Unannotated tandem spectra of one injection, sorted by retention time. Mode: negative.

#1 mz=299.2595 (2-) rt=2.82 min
185.0069:12 299.2599:999

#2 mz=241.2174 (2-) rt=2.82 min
79.9563:36 241.2178:999 253.2187:9

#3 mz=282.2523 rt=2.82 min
96.9590:12 282.2527:999

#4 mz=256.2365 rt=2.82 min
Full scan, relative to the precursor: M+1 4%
154.8869:8 256.2369:999

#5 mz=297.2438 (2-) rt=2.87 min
79.9563:52 119.0494:94 183.0119:595 197.0276:30 297.2437:999

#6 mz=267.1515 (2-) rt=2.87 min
79.9560:15 95.9512:19 96.9592:117 267.1507:999 300.3724:10 475.2852:6 490.3097:5

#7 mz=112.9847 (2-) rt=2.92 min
68.9947:999 112.9848:71

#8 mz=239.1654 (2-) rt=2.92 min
59.0127:10 95.9511:27 96.2297:9 96.9590:88 155.0709:9 183.1014:8 195.1393:41 223.0289:39 223.1716:8 239.1652:999

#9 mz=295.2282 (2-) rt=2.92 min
96.9589:22 124.0755:15 171.1023:51 195.1391:70 255.1505:66 259.1814:19 277.2177:167 287.1415:25 291.1730:30 295.2287:999

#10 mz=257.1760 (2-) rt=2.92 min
81.0336:215 83.0492:999 127.0395:68 257.1751:176

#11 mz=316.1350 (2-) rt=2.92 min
79.9564:54 95.9513:41 96.9592:133 300.3284:7 301.1120:54 316.1354:999

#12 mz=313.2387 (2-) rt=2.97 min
129.0912:7 130.0865:10 171.1025:23 183.1389:13 185.0076:8 201.1136:36 239.2383:7 277.2184:9 295.2278:33 313.2395:999

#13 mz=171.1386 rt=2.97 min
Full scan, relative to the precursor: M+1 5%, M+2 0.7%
132.9760:7 171.1387:999

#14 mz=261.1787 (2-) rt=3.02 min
59.0126:17 71.0127:10 96.9593:25 183.1023:6 217.1598:38 225.1497:6 252.1732:21 261.1790:999 300.3253:7 463.3420:6

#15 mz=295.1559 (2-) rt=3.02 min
124.0759:75 134.0970:56 171.1018:50 195.1390:50 255.1509:344 259.1817:92 277.2179:123 287.1406:115 291.1723:180 295.1569:999

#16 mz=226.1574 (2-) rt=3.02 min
58.9396:11 82.0350:12 86.3689:11 96.9591:27 129.0914:13 132.7542:11 154.8507:12 226.1576:999 279.2336:29 300.3784:14

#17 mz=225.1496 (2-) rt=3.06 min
59.0126:33 77.9482:27 77.9525:26 79.9561:31 96.9589:105 155.0710:28 225.1490:999 239.1649:103 300.3288:35 305.2119:34

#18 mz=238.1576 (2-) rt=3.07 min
59.0125:36 69.0335:17 71.0126:13 79.9563:13 81.5586:16 96.9589:53 167.0708:16 220.0906:12 229.1529:13 238.1577:999

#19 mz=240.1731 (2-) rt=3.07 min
59.0126:5 79.9562:9 81.3073:5 88.8963:5 95.9513:17 96.2387:5 96.9592:44 240.1732:999 309.2433:6

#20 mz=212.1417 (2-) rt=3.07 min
58.9432:9 59.0127:8 96.2363:8 99.0805:11 107.8929:8 129.0911:31 155.0708:11 169.1227:9 212.1418:999 251.2021:40

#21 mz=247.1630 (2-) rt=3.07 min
59.0128:36 79.9560:13 95.9509:7 96.9591:48 115.0389:14 129.0908:14 203.1434:23 211.1329:7 238.1570:14 247.1625:999

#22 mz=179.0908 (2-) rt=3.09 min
79.9564:999

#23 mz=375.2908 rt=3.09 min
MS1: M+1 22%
79.9560:6 96.9591:15 375.2913:999

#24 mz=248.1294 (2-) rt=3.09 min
91.0543:49 96.9591:30 100.0758:99 112.0758:79 130.0865:272 147.0444:156 164.0712:708 248.1280:999

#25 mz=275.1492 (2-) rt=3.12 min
79.9563:26 95.9513:26 96.9592:112 266.1896:6 275.1483:999 287.1331:7

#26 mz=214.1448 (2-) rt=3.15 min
130.0866:999 170.1544:70 214.1449:736

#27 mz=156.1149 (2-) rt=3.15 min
71.0124:122 133.0863:51 141.0900:101 156.1150:999 169.1221:133 183.1381:64 197.1539:142 211.1711:223 225.1862:642 239.2014:114

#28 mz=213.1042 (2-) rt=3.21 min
79.9563:434 95.9513:799 96.9592:870 213.1045:999 219.0694:112 233.0856:86

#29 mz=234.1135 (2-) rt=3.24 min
86.0602:88 91.0544:50 96.9592:56 98.0602:94 147.0446:158 164.0713:562 234.1130:999

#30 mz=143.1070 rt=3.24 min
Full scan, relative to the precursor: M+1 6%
77.9166:10 93.9274:12 107.8873:15 128.8404:8 143.1071:999

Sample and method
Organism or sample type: Homo sapiens
Acquired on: Thermo Q Exactive HF hybrid Orbitrap
Preparation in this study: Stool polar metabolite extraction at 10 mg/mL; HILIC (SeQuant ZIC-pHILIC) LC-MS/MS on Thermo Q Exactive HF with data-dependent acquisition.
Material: feces
Clinical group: not peanut allergic (tolerant)
Sample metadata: allergic infant: Tolerant 8 yrs; chromatography: HILIC; SeQuant ZIC-pHILIC (150 x 2.1 mm,5um)
Data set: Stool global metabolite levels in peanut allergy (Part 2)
